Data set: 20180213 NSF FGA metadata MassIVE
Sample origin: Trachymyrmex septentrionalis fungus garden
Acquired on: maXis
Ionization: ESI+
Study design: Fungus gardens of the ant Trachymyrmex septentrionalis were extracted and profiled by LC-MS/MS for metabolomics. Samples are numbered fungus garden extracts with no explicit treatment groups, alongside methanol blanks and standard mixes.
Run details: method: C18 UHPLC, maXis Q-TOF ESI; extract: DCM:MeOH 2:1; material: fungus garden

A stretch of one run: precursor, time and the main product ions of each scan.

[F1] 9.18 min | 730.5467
204.085 100
138.053 95
168.062 75
186.076 52
144.066 52
126.052 46
163.110 27
139.058 20
164.116 11
117.072 9
145.068 8
127.060 8
204.052 8
118.067 7

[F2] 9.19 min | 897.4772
563.234 100
675.364 57
619.292 43
564.235 27
620.288 23
676.361 23
415.174 21
712.285 20
149.057 14
163.110 10
711.275 9
388.186 8
219.175 8
163.097 8

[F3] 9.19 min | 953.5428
563.224 100
619.291 68
731.408 42
675.358 38
564.228 29
732.418 27
676.352 26
620.293 25
415.181 19
205.121 16
565.251 11
621.300 9
733.394 8
622.280 8

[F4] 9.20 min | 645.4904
177.087 100
309.201 31
193.116 29
265.175 26
337.231 25
286.144 9
178.087 9
364.352 8
249.143 8
469.348 7
378.222 7
643.514 6
425.326 6
209.157 6

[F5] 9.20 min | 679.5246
391.257 100
335.194 93
465.333 89
353.208 65
279.135 61
392.258 59
679.519 54
336.192 47
309.208 31
595.485 27
437.343 24
409.263 23
325.204 22
381.263 22

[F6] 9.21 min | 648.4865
177.085 100
378.222 56
406.222 50
286.141 45
364.355 45
337.232 34
193.115 31
648.481 29
509.457 29
304.152 26
379.231 26
365.361 23
360.221 21
322.166 21

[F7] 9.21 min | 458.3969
270.275 100
352.357 86
353.360 25
271.278 17
107.048 15
313.309 14
134.017 13
368.338 12
455.435 11
262.162 11
310.263 11
288.172 10
456.361 10
171.012 9

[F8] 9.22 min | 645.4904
177.086 100
286.142 22
193.118 22
364.353 20
337.236 18
310.196 13
490.353 12
265.174 12
498.387 11
190.117 9
406.211 9
309.203 9
194.113 9
425.319 9

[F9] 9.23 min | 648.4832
286.141 100
304.155 72
648.474 65
364.354 63
177.086 61
322.166 59
406.230 50
365.358 49
378.229 48
245.117 44
291.140 38
191.122 31
360.213 31
173.132 30

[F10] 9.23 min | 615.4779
177.088 100
223.056 41
241.068 35
193.117 29
169.049 28
469.352 23
337.229 22
151.073 19
195.066 16
221.043 13
266.178 12
197.077 11
167.988 11
198.083 9

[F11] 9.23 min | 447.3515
149.020 100
95.086 16
269.181 13
282.302 11
150.025 10
224.156 10
118.906 10
359.019 9
194.088 9
205.197 8
219.211 8
445.215 8
203.181 8
444.343 8

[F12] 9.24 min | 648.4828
286.141 100
378.223 91
304.156 84
322.162 57
190.117 46
364.356 43
509.454 40
648.486 35
406.215 34
188.104 34
350.157 33
245.119 32
177.088 31
217.118 30

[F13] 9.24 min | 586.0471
558.018 100
586.052 35
193.016 19
355.245 18
475.996 18
351.936 16
119.088 16
149.129 16
393.969 15
325.318 15
347.987 14
379.025 14
434.294 13
290.009 13

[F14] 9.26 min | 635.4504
635.453 100
633.428 94
523.325 53
521.305 20
409.186 17
524.327 13
522.324 13
470.220 10
504.292 10
113.022 9
596.905 8
323.234 8
465.243 8
467.248 8

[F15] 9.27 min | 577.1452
410.161 100
187.111 80
411.164 29
243.172 25
215.175 21
577.151 20
354.095 15
188.113 13
244.179 10
229.158 9
261.124 9
411.206 8
342.269 8
119.051 7

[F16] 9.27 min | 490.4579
284.291 100
285.301 46
420.416 36
420.445 20
222.215 19
203.101 19
117.050 16
369.811 16
305.764 15
376.336 15
413.249 15
422.449 15
368.394 14
292.091 14

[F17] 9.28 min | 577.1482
410.157 100
187.110 56
577.147 36
243.168 31
411.164 21
188.114 17
354.098 17
261.129 15
244.180 14
206.116 9
410.115 9
229.158 8
215.181 8
296.271 7

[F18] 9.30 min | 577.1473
410.161 100
187.107 46
355.098 22
577.140 21
382.173 17
574.439 17
411.163 15
243.175 15
165.083 14
187.144 14
178.042 12
234.111 12
301.083 11
337.077 10

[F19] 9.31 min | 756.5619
204.084 100
138.054 79
186.075 50
144.065 33
126.053 31
168.062 31
276.265 15
277.269 9
205.091 8
396.348 8
155.087 7
281.047 7
259.243 6
159.019 6

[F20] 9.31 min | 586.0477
558.015 100
586.043 57
475.999 26
277.201 14
103.052 12
397.322 11
119.061 11
174.084 11
181.150 11
121.100 11
541.004 10
411.975 10
245.189 10
246.895 10

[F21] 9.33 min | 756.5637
186.075 100
138.055 93
204.084 76
168.065 53
144.061 32
126.051 29
205.085 16
139.061 15
137.986 10
394.401 9
195.007 9
162.072 9
304.137 9
98.055 8

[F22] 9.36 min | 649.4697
649.464 100
647.453 26
364.358 18
213.076 13
537.342 10
535.322 8
322.164 7
509.458 5
589.452 5
183.063 5
286.147 5
477.320 4
190.120 4
365.359 4

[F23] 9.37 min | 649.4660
649.464 100
647.445 49
213.076 27
537.348 15
535.322 15
364.358 15
211.059 13
294.143 9
425.205 9
647.386 9
406.217 8
304.157 8
287.230 7
365.368 7

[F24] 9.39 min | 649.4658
649.467 100
647.453 57
213.073 39
364.355 32
537.346 25
589.443 20
365.192 11
294.136 11
195.067 10
535.322 10
590.449 9
423.198 8
169.092 8
286.147 7

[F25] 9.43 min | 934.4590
766.548 100
767.555 40
217.102 13
768.545 12
524.336 11
117.092 7
395.224 6
145.089 5
769.306 5
353.190 4
931.137 4
415.217 4
765.357 4
768.178 4

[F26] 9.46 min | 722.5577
308.147 100
290.139 34
262.145 31
306.133 20
248.129 18
326.159 18
251.096 14
244.132 13
235.151 11
216.142 11
288.119 10
242.093 9
340.203 8
173.079 8

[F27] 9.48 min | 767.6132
308.146 100
524.327 67
525.322 58
144.068 41
246.116 38
376.726 35
127.034 31
251.088 30
195.006 27
195.038 27
151.038 26
597.486 25
262.135 25
191.105 25

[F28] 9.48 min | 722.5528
308.150 100
290.141 65
251.094 32
309.146 24
262.139 22
280.153 21
244.132 17
228.091 16
216.147 14
234.142 14
288.120 11
593.372 11
235.129 10
190.165 9

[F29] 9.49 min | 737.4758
737.474 100
308.142 9
575.423 5
735.471 4
244.134 3
735.428 2
262.149 2
523.477 2
173.134 2
149.092 2
290.134 2
734.417 2
272.121 2
354.179 2

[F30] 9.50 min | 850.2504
355.066 100
356.066 44
371.096 41
429.085 37
359.024 36
299.059 36
357.063 31
223.060 27
285.005 27
341.015 25
372.102 23
281.051 22
445.118 21
431.083 15
